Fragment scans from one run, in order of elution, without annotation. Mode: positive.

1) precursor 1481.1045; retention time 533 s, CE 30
mz,intensity
184.0731,999
185.0773,47
792.5450,22
793.5533,24

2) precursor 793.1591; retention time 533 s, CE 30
mz,intensity
86.0963,33
184.0733,999
185.0766,45

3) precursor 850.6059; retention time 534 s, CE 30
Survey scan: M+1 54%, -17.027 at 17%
mz,intensity
184.0731,999
792.5548,55

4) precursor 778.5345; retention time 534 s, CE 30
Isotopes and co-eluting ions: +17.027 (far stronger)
mz,intensity
82.6084,98
96.3341,94
184.0731,999
609.4867,130

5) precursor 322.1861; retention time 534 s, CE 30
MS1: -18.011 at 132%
mz,intensity
55.3035,849
66.5181,817
70.5968,931
81.7819,999
232.6927,932
299.8781,987

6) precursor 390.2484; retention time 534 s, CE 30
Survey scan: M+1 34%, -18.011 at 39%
mz,intensity
71.0853,224
149.0237,999
209.1857,172
228.2439,170

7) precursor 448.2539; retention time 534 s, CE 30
mz,intensity
141.0620,819
141.8272,823
174.1364,945
182.1934,999
200.1338,907

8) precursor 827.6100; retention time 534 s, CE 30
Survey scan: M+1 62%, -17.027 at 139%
mz,intensity
146.9814,401
159.8854,72
184.0729,999
623.5062,99
645.4866,576
769.4828,186

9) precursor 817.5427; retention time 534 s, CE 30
mz,intensity
86.0964,57
146.9814,54
184.0731,999
632.4733,22
633.4814,48
634.4759,57
757.4705,23
758.4711,25

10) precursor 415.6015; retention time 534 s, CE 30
mz,intensity
88.1118,590
119.0853,991
161.9002,497
341.1762,999

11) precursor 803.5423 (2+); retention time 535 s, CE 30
mz,intensity
184.0423,33
184.0731,999
460.5094,27
487.5271,26
524.3152,83
619.4700,81
620.4716,281
631.4686,242
632.4764,72
744.4670,77
755.4641,101
792.5607,51
803.5465,107
814.5370,112

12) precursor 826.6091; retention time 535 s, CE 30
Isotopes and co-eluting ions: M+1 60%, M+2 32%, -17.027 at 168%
mz,intensity
120.7249,40
183.6782,37
184.0731,999
277.3991,39

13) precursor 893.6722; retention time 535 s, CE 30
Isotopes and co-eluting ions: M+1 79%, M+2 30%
mz,intensity
95.2707,318
150.4074,366
184.0730,999
458.1015,354

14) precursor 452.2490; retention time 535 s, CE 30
mz,intensity
53.0483,999
57.1500,819
77.6326,839
82.8793,817
93.1058,761
94.6584,954

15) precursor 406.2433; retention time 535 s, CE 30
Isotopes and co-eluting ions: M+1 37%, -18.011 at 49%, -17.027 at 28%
mz,intensity
51.2397,845
60.2434,999
73.4715,857
90.8139,878
381.6656,960

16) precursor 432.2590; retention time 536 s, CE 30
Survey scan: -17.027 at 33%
mz,intensity
82.8712,607
88.1118,999
224.8707,566
227.8248,561
237.1329,617

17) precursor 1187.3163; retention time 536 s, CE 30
mz,intensity
133.0699,151
184.0725,999
631.4736,253

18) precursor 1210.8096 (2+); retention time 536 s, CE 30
mz,intensity
195.0215,165
321.9128,238
363.5671,218
437.3107,214
631.4736,999
632.4696,263
715.0553,182
755.4620,579
814.5385,562
1042.8820,204
1994.4650,261

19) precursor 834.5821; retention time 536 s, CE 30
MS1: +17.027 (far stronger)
mz,intensity
146.9817,106
184.0730,999
185.0763,361
186.0781,306
267.3167,57
390.4190,62
403.9567,62
485.1127,62
569.4662,74
611.3471,60

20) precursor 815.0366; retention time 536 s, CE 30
mz,intensity
86.0963,233
95.0852,31
146.9816,649
184.0731,89
325.2732,67
453.2380,21
487.2227,36
609.4874,95
610.4868,37
631.4694,999
632.4726,397
755.4614,292
756.4654,138

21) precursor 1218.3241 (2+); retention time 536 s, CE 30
mz,intensity
184.0734,999
524.3234,210
631.4704,502
814.5341,361
1043.4846,235

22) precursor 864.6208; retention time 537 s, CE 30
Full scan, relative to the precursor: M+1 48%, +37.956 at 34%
mz,intensity
104.0449,46
184.0733,999
191.0466,58
336.2214,46
398.6585,48
603.5428,51
645.2795,55
664.8037,49
806.5601,84

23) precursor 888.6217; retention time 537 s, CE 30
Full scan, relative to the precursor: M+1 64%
mz,intensity
169.0170,38
176.7813,45
184.0731,999
185.0764,78
215.1841,38
622.6383,42
646.7609,44
731.6268,42
831.5731,47
872.7414,41

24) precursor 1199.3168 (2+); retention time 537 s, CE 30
mz,intensity
184.0736,999
206.4136,215
235.1349,201
241.0329,246
305.0155,203
314.3151,260
348.2423,194
350.6803,196
353.4804,213
387.4960,214
558.9433,209
631.4708,355
790.5579,223
815.5305,265
1363.6431,224
1422.5553,243
2220.8796,266

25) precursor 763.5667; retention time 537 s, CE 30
mz,intensity
86.0968,196
101.8752,213
109.1013,294
133.1014,246
146.9823,448
184.0732,533
337.2750,659
338.2807,324
339.2922,208
407.8601,192
464.3196,183
581.4568,298
622.4922,999
700.0255,200

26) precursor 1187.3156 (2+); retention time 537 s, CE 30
mz,intensity
184.0733,999
683.3993,298
1171.0465,272
2097.2112,334

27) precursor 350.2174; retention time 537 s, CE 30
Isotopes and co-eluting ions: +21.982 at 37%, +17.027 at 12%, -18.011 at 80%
mz,intensity
78.1064,999
106.1345,843
113.0954,761
154.8568,755
308.2843,875

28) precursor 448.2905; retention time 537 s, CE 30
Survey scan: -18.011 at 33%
mz,intensity
88.1121,999
221.2385,350
284.7739,397
431.9884,347

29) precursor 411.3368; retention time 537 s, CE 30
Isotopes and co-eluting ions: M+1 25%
mz,intensity
82.1783,91
133.0758,999
211.2159,89
294.2287,107

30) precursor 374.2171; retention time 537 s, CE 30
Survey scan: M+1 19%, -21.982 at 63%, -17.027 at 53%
mz,intensity
71.8866,542
88.1119,999
113.0593,509
256.2524,484
259.7322,439
266.9903,464
271.0807,426

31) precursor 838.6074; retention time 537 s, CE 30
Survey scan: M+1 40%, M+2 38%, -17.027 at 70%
mz,intensity
135.2215,47
179.9556,43
184.0733,999
297.4656,45
780.5696,56

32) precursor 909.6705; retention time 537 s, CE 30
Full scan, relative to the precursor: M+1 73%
mz,intensity
184.0730,999
301.0137,121
490.3283,80
524.3180,145
562.8531,80
792.5433,89

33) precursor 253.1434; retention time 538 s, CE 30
mz,intensity
107.8293,999
224.8350,993

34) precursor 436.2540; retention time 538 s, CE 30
mz,intensity
63.1970,207
71.0852,266
117.2946,178
149.0231,999
284.7639,202

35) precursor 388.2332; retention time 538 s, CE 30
mz,intensity
64.9450,397
88.1119,999
94.1020,350
97.0650,380
169.0863,408
218.1492,409

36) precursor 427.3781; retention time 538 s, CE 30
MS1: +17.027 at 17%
mz,intensity
85.0284,932
113.8487,879
188.9217,950
197.2173,899
229.9353,963
329.8287,999
383.3563,896

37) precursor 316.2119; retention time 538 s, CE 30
mz,intensity
60.0257,547
88.1118,733
111.0444,999
316.2136,811

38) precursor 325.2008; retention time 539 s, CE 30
mz,intensity
80.9577,765
90.8829,700
111.0817,826
121.1016,999
194.0445,770
194.0674,734

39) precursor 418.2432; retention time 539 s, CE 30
mz,intensity
54.3838,925
60.7673,999
88.1115,822
136.8446,846

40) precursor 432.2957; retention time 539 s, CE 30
mz,intensity
74.6188,299
76.8826,321
88.1119,999
91.4384,339
163.7863,317
174.1258,356

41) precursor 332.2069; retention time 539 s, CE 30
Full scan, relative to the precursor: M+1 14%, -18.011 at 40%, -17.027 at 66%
mz,intensity
58.3751,769
59.1374,756
62.7285,742
64.0056,689
71.4259,679
73.4238,768
88.1121,999
100.5878,649
121.3383,753

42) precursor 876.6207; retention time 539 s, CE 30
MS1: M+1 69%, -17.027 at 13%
mz,intensity
126.9502,72
184.0730,999
227.7927,80
818.5719,83

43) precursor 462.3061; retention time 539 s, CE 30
mz,intensity
73.1207,595
83.4383,592
88.1120,999
97.0649,778
98.3704,580
104.2553,627
147.5000,646

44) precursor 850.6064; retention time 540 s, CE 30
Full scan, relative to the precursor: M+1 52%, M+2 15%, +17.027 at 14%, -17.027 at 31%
mz,intensity
177.8555,24
184.0731,999
385.9140,29
741.4492,32
792.5593,61

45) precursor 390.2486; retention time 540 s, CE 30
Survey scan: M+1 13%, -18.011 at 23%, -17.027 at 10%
mz,intensity
71.0853,202
88.1121,184
149.0231,999
167.0341,181

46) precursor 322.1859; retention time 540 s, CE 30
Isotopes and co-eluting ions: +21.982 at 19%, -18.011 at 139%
mz,intensity
77.9622,824
83.9042,856
101.9741,805
176.9440,999

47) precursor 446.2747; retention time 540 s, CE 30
mz,intensity
52.1209,313
59.0605,386
76.4936,397
88.1118,999
150.2607,336
161.1808,331

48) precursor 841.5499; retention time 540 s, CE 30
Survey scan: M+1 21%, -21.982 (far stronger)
mz,intensity
146.9816,665
184.0723,618
252.1742,92
263.7754,120
427.3452,134
657.4872,310
658.4904,999
687.4200,111
782.4853,333

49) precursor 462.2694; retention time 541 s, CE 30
mz,intensity
55.2004,868
61.8184,703
88.1117,999
211.5005,881
265.4749,795
271.6445,774
399.3954,783
439.7783,749

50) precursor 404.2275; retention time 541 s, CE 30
mz,intensity
55.6391,348
55.6552,351
57.1562,319
62.5660,340
88.1120,999
99.6357,379
104.4615,353

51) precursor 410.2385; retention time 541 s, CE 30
mz,intensity
54.5079,829
76.5193,887
80.0260,947
116.0273,819
173.2676,875
200.6798,788
321.1232,999

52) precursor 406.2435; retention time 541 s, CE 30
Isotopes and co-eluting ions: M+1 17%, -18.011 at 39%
mz,intensity
67.0547,659
88.1121,999
97.0648,544
115.9871,558
156.8953,522
186.8534,496

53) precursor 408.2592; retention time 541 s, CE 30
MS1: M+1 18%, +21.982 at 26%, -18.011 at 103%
mz,intensity
72.0406,867
99.0439,999
153.9193,858
238.6982,827

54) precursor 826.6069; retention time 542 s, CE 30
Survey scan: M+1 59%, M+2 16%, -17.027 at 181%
mz,intensity
149.1484,27
184.0732,999
216.8823,32
224.2285,29
573.8464,31
611.4994,39
643.4723,42
735.3505,35
768.5597,56

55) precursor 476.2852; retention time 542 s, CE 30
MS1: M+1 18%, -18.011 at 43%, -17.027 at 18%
mz,intensity
88.1124,999
210.8306,701
214.8587,747
254.1064,788

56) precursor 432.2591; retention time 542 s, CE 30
mz,intensity
88.1121,999
97.0648,339
115.0336,340
119.0850,369
169.0007,315
362.9828,353
367.2571,345

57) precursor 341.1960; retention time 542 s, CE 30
mz,intensity
92.2061,999
106.5071,826
134.6422,848
175.5491,924

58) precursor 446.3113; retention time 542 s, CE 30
mz,intensity
61.3743,320
74.1381,315
88.1120,999
139.9522,261
221.4412,301

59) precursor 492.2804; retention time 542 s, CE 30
mz,intensity
71.0713,777
78.0439,843
97.0650,999
282.9777,845

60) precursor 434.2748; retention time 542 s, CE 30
mz,intensity
88.1124,999
97.8977,505
167.9349,458
232.8557,470

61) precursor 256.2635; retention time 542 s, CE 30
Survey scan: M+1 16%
mz,intensity
201.1896,181
217.1315,199
230.2870,190
256.2636,999

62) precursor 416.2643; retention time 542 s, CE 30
mz,intensity
51.9761,385
62.1002,520
71.1238,433
88.1120,999
283.1155,453

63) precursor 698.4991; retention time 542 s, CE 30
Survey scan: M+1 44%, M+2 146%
mz,intensity
93.0027,517
110.0860,426
119.0855,999
418.9293,440

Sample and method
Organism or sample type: Caenorhabditis elegans
Acquired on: Thermo Orbitrap ID-X Tribrid
Medium: NGM plates with OP50, 51 mM NaCl
Time: day 1 adult
Genotype: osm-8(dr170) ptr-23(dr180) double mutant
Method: positive mode lipidomics, C18
Material: whole worms (day 1 adults)
This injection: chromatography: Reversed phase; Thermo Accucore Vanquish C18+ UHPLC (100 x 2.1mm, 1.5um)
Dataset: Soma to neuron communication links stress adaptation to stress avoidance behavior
